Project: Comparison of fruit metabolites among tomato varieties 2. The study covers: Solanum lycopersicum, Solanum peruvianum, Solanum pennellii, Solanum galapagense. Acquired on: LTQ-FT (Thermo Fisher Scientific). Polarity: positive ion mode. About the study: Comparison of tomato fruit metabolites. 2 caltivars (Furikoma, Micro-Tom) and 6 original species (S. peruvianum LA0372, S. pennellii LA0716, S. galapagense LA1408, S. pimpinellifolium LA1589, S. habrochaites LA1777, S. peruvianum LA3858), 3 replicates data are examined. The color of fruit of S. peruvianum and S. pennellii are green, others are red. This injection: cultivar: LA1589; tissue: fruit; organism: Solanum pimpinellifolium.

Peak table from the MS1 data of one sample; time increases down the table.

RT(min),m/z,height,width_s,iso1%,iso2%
9.67,625.275,5.2e3,25,-,-
9.70,811.415,8.0e4,89,-,-
9.70,230.990,2.8e4,9,-,-
9.70,266.232,2.0e4,54,-,-
9.70,234.061,1.6e4,19,-,-
9.70,204.086,1.5e4,14,-,-
9.70,810.375,1.1e4,62,-,-
9.70,168.065,6.1e3,12,-,-
9.70,279.159,4.6e3,12,-,-
9.73,210.061,1.8e4,16,-,-
9.73,163.060,1.6e4,23,-,-
9.73,310.113,1.3e4,40,-,-
9.79,195.088,2.0e4,24,-,-
9.79,339.103,7.8e3,12,-,-
9.82,294.264,2.6e4,24,-,-
9.82,207.159,1.1e4,19,-,-
9.82,325.112,9.4e3,18,-,-
9.85,1101.658,8.5e3,55,-,-
9.88,256.081,3.7e4,9,-,-
9.88,292.102,1.0e4,9,-,-
9.88,810.876,8.5e3,62,-,-
9.91,252.217,1.1e4,10,-,-
9.91,753.063,6.1e3,14,-,-
9.97,266.232,1.5e4,14,-,-
9.99,349.073,5.5e4,5,-,-
9.99,204.087,1.9e4,8,-,-
10.02,148.043,8.0e4,7,-,-
10.02,342.085,6.7e4,5,-,-
10.02,163.060,1.9e4,12,-,-
10.05,234.060,3.5e4,8,-,-
10.05,308.000,1.6e4,21,-,-
10.08,230.990,5.6e4,8,-,-
10.08,193.034,3.6e4,8,-,-
10.08,322.072,1.7e4,7,-,-
10.11,210.061,9.1e4,7,-,-
10.11,402.087,5.4e4,15,-,-
10.11,1103.698,1.4e4,51,-,-
10.14,238.092,1.9e4,13,-,-
10.14,801.305,1.8e4,26,-,-
10.17,1153.165,5.8e4,10,80,-
10.17,577.087,3.4e4,11,-,-
10.17,234.062,2.4e4,8,-,-
10.20,769.113,7.5e4,11,-,-
10.20,1249.177,3.8e4,8,80,-
10.20,596.060,2.6e4,15,-,-
10.20,321.093,1.5e4,10,-,-
10.20,193.035,1.2e4,11,-,-
10.20,193.032,7.7e3,10,-,-
10.23,500.047,2.3e4,17,-,-
10.23,210.062,5.5e3,8,-,-
10.26,404.034,2.4e4,17,-,-
10.26,786.140,1.6e4,17,-,-
10.26,195.087,1.5e4,15,-,-
10.26,245.076,1.1e4,9,-,-
10.30,210.061,7.8e4,13,-,-
10.30,409.019,3.9e4,24,-,-
10.30,249.206,3.7e4,47,-,-
10.30,438.980,2.0e4,11,-,-
10.30,601.045,1.9e4,20,-,-
10.32,230.990,6.0e4,15,-,-
10.32,286.103,8.6e3,30,-,-
10.35,259.092,4.1e4,9,-,-
10.35,906.426,2.7e4,19,93,-
10.35,354.267,1.6e4,9,-,-
10.35,207.159,1.3e4,32,-,-
10.35,1002.439,9.2e3,9,-,-
10.35,802.309,7.0e3,11,-,-
10.39,380.032,9.2e4,186,-,-
10.39,322.077,6.6e4,11,-,-
10.39,257.113,3.3e4,11,-,-
10.39,610.274,1.9e4,26,-,-
10.39,356.137,1.5e4,11,-,-
10.39,198.185,1.3e4,76,-,-
10.39,470.143,8.3e3,13,-,-
10.39,609.298,7.5e3,24,-,-
10.42,377.041,4.8e4,245,12,-
10.42,610.294,1.0e4,33,-,-
10.45,294.264,1.9e4,17,-,-
10.45,810.432,8.5e3,46,-,-
10.48,324.207,1.2e4,39,-,-
10.51,236.184,2.3e4,8,-,-
10.51,204.087,1.3e4,78,-,-
10.51,250.038,1.1e4,17,-,-
10.51,309.997,1.1e4,77,-,-
10.51,378.026,1.0e4,15,-,-
10.51,1102.662,5.3e3,24,-,-
10.54,210.061,1.3e4,10,-,-
10.54,268.104,9.6e3,13,-,-
10.54,1119.721,8.7e3,34,-,-
10.54,359.748,7.8e3,8,-,-
10.54,142.097,7.1e3,40,-,-
10.57,540.611,2.0e4,34,-,-
10.57,325.113,1.0e4,29,-,-
10.57,224.186,7.1e3,8,-,-
10.57,359.741,6.4e3,8,-,-
10.57,287.221,6.0e3,22,-,-
10.60,294.263,2.4e4,58,-,-
10.60,163.060,1.1e4,30,-,-
10.60,252.217,9.6e3,59,-,-
10.64,332.134,1.3e4,13,-,-
10.64,193.034,8.2e3,22,-,-
10.70,540.946,1.7e4,31,-,-
10.70,612.207,5.5e3,19,-,-
10.72,249.206,3.4e4,10,-,-
10.72,266.232,2.1e4,44,-,-
10.75,379.038,4.7e4,145,-,-
10.75,182.081,3.8e4,8,-,-
10.75,818.409,1.6e4,78,-,-
10.75,348.070,1.5e4,10,-,-
10.75,382.029,9.8e3,21,-,-
10.78,379.032,5.7e3,18,-,-
10.81,234.060,1.1e4,13,-,-
10.81,268.104,9.6e3,16,-,-
10.83,818.910,1.5e4,68,-,-
10.83,370.153,7.3e3,26,-,-
10.83,380.037,6.6e3,48,-,-
10.86,813.216,6.3e4,13,36,-
10.86,792.286,2.9e4,12,-,-
10.86,738.321,1.9e4,20,-,-
10.86,388.134,1.7e4,8,-,-
10.86,148.060,1.1e4,10,-,-
10.86,310.113,1.1e4,25,-,-
10.89,311.123,6.0e4,19,-,-
10.89,223.107,4.8e4,7,-,-
10.89,611.285,2.4e4,118,-,-
10.89,259.088,1.6e4,12,-,-
10.92,1139.645,1.1e4,20,-,-
10.92,810.932,7.8e3,64,-,-
10.94,440.165,1.2e4,10,-,-
10.94,163.060,7.7e3,52,-,-
10.97,311.119,5.2e3,17,-,-
11.00,391.283,7.0e3,9,-,-
11.00,834.404,6.6e3,24,-,-
11.03,284.099,2.8e4,24,-,-
11.06,381.035,1.7e4,90,-,-
11.06,234.061,1.1e4,34,-,-
11.09,223.107,6.9e4,27,-,-
11.09,249.206,3.6e4,25,-,-
11.09,811.916,2.7e4,61,-,-
11.18,173.128,5.6e4,9,-,-
11.18,307.083,4.1e4,17,-,-
11.18,404.154,1.5e4,9,-,-
11.18,378.027,1.3e4,18,-,-
11.18,308.091,1.1e4,29,-,-
11.18,613.158,1.1e4,13,-,-
11.18,391.283,1.0e4,35,-,-
11.18,325.112,7.9e3,27,-,-
11.21,357.128,1.6e4,24,-,-
11.21,266.232,1.6e4,7,-,-
11.24,810.875,1.3e4,47,-,-
11.24,176.055,1.1e4,18,-,-
11.24,376.028,8.4e3,30,-,-
11.28,132.102,1.6e4,11,-,-
11.28,812.415,8.8e3,50,-,-
11.34,410.111,2.2e4,7,-,-
11.34,374.107,1.4e4,11,-,-
11.34,307.149,1.4e4,13,-,-
11.40,132.102,2.3e4,11,-,-
11.40,609.258,1.6e4,13,-,-
11.40,198.185,1.1e4,9,-,-
11.40,223.109,6.3e3,15,-,-
11.43,284.098,7.6e4,16,-,-
11.43,223.108,6.8e4,22,-,-
11.43,324.128,1.6e4,14,-,-
11.43,182.082,9.0e3,19,-,-
11.43,811.060,6.9e3,14,-,-
11.45,540.611,2.1e4,42,68,-
11.45,245.076,1.2e4,20,-,-
11.48,171.076,3.6e4,14,-,-
11.48,356.137,1.8e4,33,-,-
11.48,378.025,9.8e3,19,-,-
11.57,188.055,3.4e4,5,-,-
11.57,1118.718,1.4e4,12,-,-
11.62,195.088,1.5e4,46,-,-
11.62,198.185,1.2e4,15,-,-
11.62,810.932,5.8e3,9,-,-
11.65,369.129,8.0e4,14,-,-
11.65,245.076,6.9e4,7,-,-
11.65,266.232,1.6e4,22,-,-
11.68,375.103,4.2e4,10,-,-
11.68,205.082,3.1e4,14,-,-
11.68,392.129,2.3e4,9,-,-
11.68,294.264,2.2e4,19,-,-
11.71,613.198,2.7e4,7,-,-
11.71,376.041,1.8e4,92,-,-
11.71,413.059,1.6e4,10,-,-
11.71,226.011,1.5e4,7,-,-
11.74,563.218,5.0e4,8,-,-
11.74,903.935,2.9e4,7,-,-
11.79,307.149,4.1e4,8,-,-
11.82,506.196,4.1e4,8,-,-
11.87,173.126,4.4e4,10,-,-
11.87,1495.786,2.5e4,18,-,-
11.87,810.371,2.1e4,20,-,-
11.87,612.206,1.2e4,16,-,-
11.90,380.300,6.8e4,23,-,-
11.93,1101.658,1.3e4,22,-,-
11.95,132.102,5.3e4,10,-,-
12.01,465.172,4.8e4,6,-,-
12.01,643.232,4.1e4,6,-,-
